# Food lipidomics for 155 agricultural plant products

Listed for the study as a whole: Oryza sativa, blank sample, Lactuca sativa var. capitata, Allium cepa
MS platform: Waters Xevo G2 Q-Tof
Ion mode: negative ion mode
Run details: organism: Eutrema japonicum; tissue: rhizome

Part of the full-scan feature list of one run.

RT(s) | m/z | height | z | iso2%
722 | 146.968 | 2.8e2 | - | -
723 | 669.455 | 1.8e2 | - | -
723 | 318.714 | 1.4e2 | - | -
723 | 322.713 | 4.6e2 | - | -
724 | 144.882 | 3.9e2 | - | -
724 | 695.469 | 3.6e2 | - | -
724 | 101.932 | 1.4e2 | - | -
724 | 107.025 | 1.7e2 | - | -
724 | 691.440 | 1.3e2 | - | -
724 | 148.054 | 2.3e2 | - | -
724 | 106.041 | 1.7e2 | - | -
724 | 492.109 | 1.6e2 | - | -
725 | 197.808 | 3.0e2 | - | -
725 | 124.051 | 1.4e2 | - | -
725 | 121.034 | 1.4e2 | - | -
725 | 219.847 | 2.8e2 | - | -
725 | 669.442 | 2.0e2 | - | -
726 | 219.845 | 5.4e2 | - | -
726 | 243.902 | 2.4e2 | - | -
726 | 195.813 | 2.6e2 | - | -
726 | 197.804 | 2.4e2 | - | -
727 | 121.042 | 2.0e2 | - | -
727 | 693.448 | 1.9e2 | - | -
727 | 146.968 | 5.6e2 | - | -
727 | 195.809 | 4.0e2 | - | -
727 | 320.710 | 3.0e2 | - | -
727 | 299.204 | 5.4e2 | - | -
727 | 119.946 | 3.1e2 | - | -
728 | 197.809 | 3.4e2 | - | -
728 | 318.719 | 1.4e2 | - | -
729 | 221.843 | 3.8e2 | - | -
729 | 324.718 | 3.8e2 | - | -
729 | 121.037 | 2.5e2 | - | -
729 | 134.895 | 1.2e2 | - | -
729 | 669.457 | 3.6e2 | - | -
729 | 693.456 | 2.5e2 | - | -
730 | 671.471 | 4.2e2 | - | -
730 | 142.879 | 3.0e2 | - | -
730 | 670.457 | 2.8e2 | - | -
730 | 101.934 | 1.5e2 | - | -
730 | 494.113 | 1.6e2 | - | -
730 | 697.471 | 1.4e2 | - | -
730 | 109.042 | 5.0e2 | - | -
731 | 123.056 | 2.3e2 | - | -
731 | 195.813 | 4.1e2 | - | -
731 | 695.463 | 3.4e2 | - | -
731 | 142.883 | 2.4e2 | - | -
731 | 261.889 | 1.4e2 | - | -
732 | 187.942 | 5.8e2 | - | -
732 | 693.454 | 3.1e2 | - | -
732 | 159.892 | 2.1e2 | - | -
732 | 695.471 | 2.9e2 | - | -
732 | 130.039 | 1.3e2 | - | -
733 | 121.041 | 3.0e2 | - | -
733 | 324.710 | 2.8e2 | - | -
733 | 322.713 | 3.1e2 | - | -
734 | 669.451 | 4.3e2 | - | -
734 | 344.188 | 1.3e2 | - | -
734 | 195.811 | 4.8e2 | - | -
734 | 169.877 | 1.2e2 | - | -
734 | 191.858 | 1.2e2 | - | -
734 | 197.807 | 3.8e2 | - | -
734 | 141.021 | 1.4e2 | - | -
735 | 299.203 | 5.7e2 | - | -
735 | 243.899 | 1.4e2 | - | -
735 | 159.893 | 2.7e2 | - | -
735 | 221.840 | 2.4e2 | - | -
737 | 197.808 | 3.4e2 | - | -
737 | 221.847 | 2.4e2 | - | -
737 | 187.937 | 1.2e2 | - | -
737 | 125.032 | 4.0e2 | - | -
737 | 695.477 | 2.8e2 | - | -
737 | 162.842 | 1.6e2 | - | -
737 | 671.463 | 1.5e2 | - | -
737 | 144.882 | 2.8e2 | - | -
737 | 150.067 | 1.2e2 | - | -
738 | 139.006 | 2.1e2 | - | -
738 | 148.049 | 1.9e2 | - | -
738 | 257.819 | 1.8e2 | - | -
738 | 320.721 | 4.8e2 | - | -
738 | 162.892 | 2.2e2 | - | -
738 | 693.455 | 2.0e2 | - | -
738 | 146.960 | 4.0e2 | - | -
738 | 182.842 | 2.4e2 | - | -
739 | 146.878 | 1.8e2 | - | -
739 | 137.033 | 2.9e2 | - | -
739 | 123.055 | 1.6e2 | - | -
739 | 282.922 | 1.3e2 | - | -
740 | 299.202 | 4.5e2 | - | -
740 | 144.884 | 3.5e2 | - | -
740 | 146.970 | 3.5e2 | - | -
740 | 255.826 | 2.9e2 | - | -
740 | 197.808 | 4.5e2 | - | -
740 | 219.847 | 4.4e2 | - | -
740 | 669.454 | 4.4e2 | - | -
741 | 187.948 | 2.6e2 | - | -
741 | 221.840 | 2.7e2 | - | -
741 | 320.715 | 2.5e2 | - | -
741 | 142.881 | 3.0e2 | - | -
741 | 160.891 | 1.6e2 | - | -
742 | 695.470 | 4.7e2 | - | -
742 | 195.811 | 3.7e2 | - | -
742 | 119.947 | 1.7e2 | - | -
742 | 137.011 | 1.5e2 | - | -
742 | 144.880 | 4.8e2 | - | -
742 | 146.968 | 2.3e2 | - | -
742 | 130.038 | 1.3e2 | - | -
743 | 100.935 | 5.0e2 | - | -
743 | 695.455 | 2.6e2 | - | -
743 | 691.437 | 1.3e2 | - | -
743 | 671.472 | 4.4e2 | - | -
743 | 257.821 | 2.6e2 | - | -
743 | 696.462 | 2.3e2 | - | -
743 | 669.464 | 1.6e2 | - | -
743 | 322.716 | 4.5e2 | - | -
744 | 670.448 | 1.7e2 | - | -
744 | 107.024 | 1.7e2 | - | -
744 | 221.843 | 3.0e2 | - | -
744 | 669.452 | 5.5e2 | - | -
744 | 243.904 | 2.7e2 | - | -
744 | 324.719 | 1.6e2 | - | -
745 | 300.201 | 2.0e2 | - | -
745 | 219.848 | 3.0e2 | - | -
746 | 197.805 | 2.4e2 | - | -
746 | 101.933 | 1.6e2 | - | -
746 | 195.812 | 4.2e2 | - | -
746 | 695.465 | 3.2e2 | - | -
746 | 146.968 | 4.0e2 | - | -
746 | 318.725 | 1.8e2 | - | -
747 | 134.035 | 2.1e2 | - | -
747 | 124.051 | 2.0e2 | - | -
747 | 142.880 | 3.9e2 | - | -
748 | 158.973 | 4.4e2 | - | -
748 | 219.850 | 2.1e2 | - | -
748 | 669.449 | 4.5e2 | - | -
748 | 123.057 | 1.9e2 | - | -
748 | 146.883 | 1.5e2 | - | -
749 | 144.882 | 4.9e2 | - | -
749 | 320.719 | 4.0e2 | - | -
749 | 148.049 | 3.9e2 | - | -
750 | 320.714 | 3.9e2 | - | -
750 | 671.471 | 2.8e2 | - | -
750 | 324.713 | 1.7e2 | - | -
750 | 221.841 | 1.6e2 | - | -
750 | 344.191 | 1.5e2 | - | -
751 | 669.451 | 2.5e2 | - | -
751 | 243.902 | 2.1e2 | - | -
751 | 107.024 | 1.7e2 | - | -
751 | 257.819 | 1.4e2 | - | -
751 | 144.880 | 4.1e2 | - | -
752 | 221.845 | 2.1e2 | - | -
752 | 127.052 | 2.8e2 | - | -
752 | 195.812 | 2.4e2 | - | -
753 | 124.052 | 2.1e2 | - | -
753 | 320.717 | 4.3e2 | - | -
753 | 671.458 | 2.4e2 | - | -
753 | 146.966 | 4.5e2 | - | -
753 | 432.624 | 1.4e2 | - | -
754 | 693.451 | 3.2e2 | - | -
754 | 219.843 | 3.8e2 | - | -
754 | 142.882 | 3.3e2 | - | -
755 | 144.882 | 3.1e2 | - | -
755 | 182.837 | 2.1e2 | - | -
755 | 158.974 | 5.8e2 | - | -
755 | 669.448 | 2.7e2 | - | -
755 | 187.939 | 1.6e2 | - | -
756 | 320.722 | 4.3e2 | - | -
756 | 318.721 | 2.2e2 | - | -
756 | 693.462 | 1.9e2 | - | -
756 | 146.963 | 4.1e2 | - | -
756 | 692.442 | 1.3e2 | - | -
756 | 219.846 | 3.5e2 | - | -
757 | 195.812 | 2.4e2 | - | -
757 | 243.899 | 3.3e2 | - | -
757 | 137.025 | 2.9e2 | - | -
757 | 122.035 | 2.1e2 | - | -
757 | 669.461 | 3.1e2 | - | -
758 | 159.977 | 2.0e2 | - | -
758 | 197.805 | 4.6e2 | - | -
758 | 670.457 | 1.9e2 | - | -
758 | 148.049 | 1.4e2 | - | -
758 | 286.756 | 1.3e2 | - | -
758 | 158.973 | 5.5e2 | - | -
758 | 299.203 | 3.2e2 | - | -
758 | 142.882 | 2.8e2 | - | -
758 | 245.895 | 1.3e2 | - | -
759 | 693.438 | 5.4e2 | - | -
759 | 320.717 | 3.8e2 | - | -
759 | 144.879 | 3.5e2 | - | -
759 | 134.040 | 2.4e2 | - | -
759 | 187.944 | 2.3e2 | - | -
759 | 691.439 | 1.9e2 | - | -
760 | 780.432 | 1.8e2 | - | -
760 | 322.715 | 3.6e2 | - | -
761 | 692.438 | 2.2e2 | - | -
761 | 694.449 | 1.3e2 | - | -
761 | 226.899 | 1.3e2 | - | -
761 | 144.882 | 4.1e2 | - | -
761 | 669.458 | 3.0e2 | - | -
761 | 197.809 | 1.3e2 | - | -
761 | 299.199 | 2.7e2 | - | -
762 | 123.053 | 2.1e2 | - | -
762 | 669.444 | 3.4e2 | 1 | -
762 | 182.835 | 1.7e2 | - | -
762 | 148.051 | 1.9e2 | - | -
763 | 324.714 | 3.9e2 | - | -
764 | 144.885 | 3.6e2 | - | -
764 | 219.845 | 3.6e2 | - | -
765 | 754.443 | 3.0e2 | - | -
765 | 142.886 | 1.7e2 | - | -
765 | 142.882 | 2.3e2 | - | -
765 | 672.469 | 1.4e2 | - | -
765 | 182.841 | 4.6e2 | - | -
765 | 693.452 | 3.9e2 | - | -
765 | 255.822 | 2.0e2 | - | -
765 | 189.860 | 1.4e2 | - | -
766 | 160.840 | 2.6e2 | - | -
766 | 243.905 | 1.6e2 | - | -
766 | 322.716 | 3.0e2 | - | -
766 | 670.445 | 2.7e2 | - | -
766 | 696.459 | 1.3e2 | - | -
766 | 673.484 | 1.2e2 | - | -
767 | 107.025 | 2.8e2 | - | -
767 | 671.456 | 3.6e2 | - | -
767 | 137.011 | 2.7e2 | - | -
767 | 257.818 | 2.2e2 | - | -
767 | 219.848 | 4.8e2 | - | -
767 | 318.716 | 1.9e2 | - | -
767 | 136.052 | 1.3e2 | - | -
768 | 162.837 | 4.5e2 | - | -
768 | 146.970 | 2.1e2 | - | -
768 | 691.429 | 3.5e2 | - | -
768 | 263.894 | 1.7e2 | - | -
768 | 157.930 | 1.2e2 | - | -
768 | 123.054 | 4.2e2 | - | -
768 | 221.841 | 3.4e2 | - | -
768 | 255.818 | 1.3e2 | - | -
769 | 322.712 | 4.9e2 | - | -
769 | 261.891 | 3.2e2 | - | -
769 | 216.882 | 1.4e2 | - | -
769 | 146.964 | 3.6e2 | - | -
769 | 324.713 | 3.7e2 | - | -
769 | 671.472 | 3.2e2 | - | -
769 | 142.882 | 2.6e2 | - | -
770 | 693.440 | 2.5e2 | - | -
770 | 106.042 | 2.5e2 | - | -
770 | 160.841 | 4.2e2 | - | -
770 | 214.883 | 2.6e2 | - | -
770 | 187.943 | 2.7e2 | - | -
771 | 187.860 | 3.6e2 | - | -
771 | 137.006 | 1.3e2 | - | -
771 | 100.936 | 3.8e2 | - | -
771 | 691.439 | 2.3e2 | - | -
771 | 158.975 | 1.9e2 | - | -
771 | 182.835 | 1.7e2 | - | -
771 | 121.037 | 1.6e2 | - | -
772 | 669.451 | 4.7e2 | - | -
772 | 109.041 | 4.8e2 | - | -
772 | 162.842 | 2.2e2 | - | -
772 | 146.967 | 4.1e2 | - | -
772 | 324.711 | 2.5e2 | - | -
773 | 257.820 | 2.2e2 | - | -
773 | 137.032 | 2.0e2 | - | -
773 | 245.891 | 1.8e2 | - | -
773 | 187.936 | 3.8e2 | - | -
773 | 142.882 | 2.6e2 | - | -
774 | 109.036 | 2.9e2 | - | -
774 | 189.860 | 2.2e2 | - | -
774 | 297.874 | 1.4e2 | - | -
774 | 136.051 | 1.4e2 | - | -
774 | 243.900 | 4.1e2 | - | -
774 | 671.468 | 1.7e2 | - | -
774 | 261.883 | 3.4e2 | - | -
774 | 697.493 | 2.6e2 | - | -
774 | 144.878 | 2.0e2 | - | -
775 | 124.053 | 4.2e2 | - | -
775 | 219.846 | 4.1e2 | - | -
775 | 691.436 | 3.7e2 | - | -
775 | 100.935 | 3.2e2 | - | -
775 | 696.473 | 2.7e2 | - | -
775 | 167.874 | 1.8e2 | - | -
776 | 109.044 | 3.7e2 | - | -
776 | 142.879 | 1.5e2 | - | -
776 | 670.444 | 1.4e2 | - | -
776 | 320.715 | 3.9e2 | - | -
776 | 146.965 | 3.5e2 | - | -
776 | 141.869 | 1.5e2 | - | -
777 | 187.862 | 4.4e2 | - | -
777 | 107.023 | 1.4e2 | - | -
777 | 158.975 | 2.6e2 | - | -
778 | 110.038 | 2.6e2 | - | -
778 | 109.041 | 5.5e2 | - | -
778 | 164.837 | 3.3e2 | - | -
778 | 304.914 | 1.9e2 | - | -
778 | 144.881 | 1.6e2 | - | -
778 | 162.838 | 2.2e2 | - | -
779 | 189.860 | 3.3e2 | - | -
779 | 669.442 | 2.1e2 | - | -
780 | 146.964 | 3.5e2 | - | -
780 | 144.876 | 3.1e2 | - | -
780 | 142.882 | 2.6e2 | - | -
780 | 322.718 | 2.4e2 | - | -
780 | 695.455 | 2.0e2 | - | -
780 | 219.847 | 3.2e2 | - | -
780 | 691.444 | 1.7e2 | - | -
781 | 134.036 | 1.7e2 | - | -
781 | 134.864 | 1.9e2 | - | -
781 | 320.718 | 3.8e2 | - | -
781 | 144.881 | 3.3e2 | - | -
781 | 322.711 | 5.5e2 | - | -
781 | 671.472 | 2.2e2 | - | -
782 | 162.834 | 4.4e2 | - | -
782 | 146.966 | 5.3e2 | - | -
783 | 255.821 | 2.3e2 | - | -
783 | 219.849 | 3.4e2 | - | -
783 | 182.837 | 2.3e2 | - | -
783 | 164.838 | 2.6e2 | - | -
783 | 318.725 | 1.8e2 | - | -
783 | 119.026 | 2.0e2 | - | -
784 | 304.914 | 3.3e2 | - | -
784 | 210.947 | 1.7e2 | - | -
784 | 219.844 | 3.9e2 | - | -
785 | 144.876 | 1.4e2 | - | -
785 | 137.007 | 2.3e2 | - | -
786 | 188.971 | 2.2e2 | - | -
786 | 189.864 | 2.7e2 | - | -
786 | 221.840 | 2.5e2 | - | -
786 | 160.843 | 2.4e2 | - | -
786 | 162.835 | 3.5e2 | - | -
786 | 187.859 | 2.8e2 | - | -
786 | 144.883 | 2.6e2 | - | -
786 | 324.714 | 2.6e2 | - | -
786 | 130.966 | 1.8e2 | - | -
786 | 141.865 | 3.1e2 | - | -
787 | 691.435 | 2.5e2 | - | -
787 | 189.853 | 2.7e2 | - | -
787 | 106.040 | 2.0e2 | - | -
788 | 174.958 | 3.9e2 | - | -
788 | 189.859 | 2.3e2 | - | -
788 | 191.857 | 2.3e2 | - | -
788 | 174.960 | 2.9e2 | - | -
788 | 182.834 | 1.7e2 | - | -
788 | 116.025 | 1.2e2 | - | -
788 | 187.863 | 2.6e2 | - | -
788 | 182.839 | 2.4e2 | - | -
789 | 121.041 | 2.2e2 | - | -
789 | 182.918 | 1.4e2 | - | -
789 | 216.884 | 1.4e2 | - | -
789 | 109.041 | 4.2e2 | - | -
789 | 304.913 | 1.8e2 | - | -
789 | 324.711 | 1.6e2 | - | -
790 | 142.882 | 2.3e2 | - | -
790 | 130.967 | 1.9e2 | - | -
790 | 261.899 | 1.5e2 | - | -
790 | 132.869 | 4.3e2 | - | -
791 | 106.041 | 1.3e2 | - | -
791 | 695.470 | 2.6e2 | - | -
791 | 141.868 | 2.8e2 | - | -
792 | 146.966 | 3.2e2 | - | -
792 | 221.844 | 2.4e2 | - | -
792 | 182.919 | 3.8e2 | - | -
792 | 189.863 | 3.2e2 | - | -
792 | 320.722 | 3.1e2 | - | -
793 | 132.864 | 2.9e2 | - | -
793 | 134.035 | 1.3e2 | - | -
794 | 210.946 | 1.8e2 | - | -
794 | 182.925 | 1.4e2 | - | -
794 | 146.966 | 3.1e2 | - | -
794 | 123.055 | 2.1e2 | - | -
794 | 119.023 | 2.6e2 | - | -
795 | 132.872 | 2.1e2 | - | -
795 | 182.919 | 1.7e2 | - | -
795 | 322.715 | 4.4e2 | - | -
795 | 162.836 | 3.0e2 | - | -
795 | 141.868 | 2.7e2 | - | -
796 | 180.923 | 3.3e2 | - | -
796 | 107.021 | 2.9e2 | - | -
796 | 187.860 | 4.6e2 | - | -
796 | 669.448 | 2.4e2 | - | -
797 | 257.821 | 1.5e2 | - | -
797 | 134.864 | 5.4e2 | - | -
797 | 255.824 | 2.0e2 | - | -
797 | 148.049 | 2.0e2 | - | -
798 | 180.842 | 5.8e2 | - | -
798 | 180.926 | 3.6e2 | - | -
798 | 695.457 | 1.2e2 | - | -
798 | 320.718 | 4.4e2 | - | -
799 | 142.880 | 4.0e2 | - | -
799 | 136.861 | 4.8e2 | - | -
799 | 221.841 | 2.6e2 | - | -
799 | 136.047 | 1.6e2 | - | -
800 | 214.880 | 2.9e2 | - | -
800 | 197.811 | 1.6e2 | - | -
800 | 182.839 | 2.3e2 | - | -
801 | 109.043 | 3.8e2 | - | -
801 | 187.863 | 3.3e2 | - | -
801 | 162.842 | 2.4e2 | - | -
801 | 278.735 | 2.0e2 | - | -
801 | 160.840 | 3.0e2 | - | -
801 | 120.056 | 1.6e2 | - | -
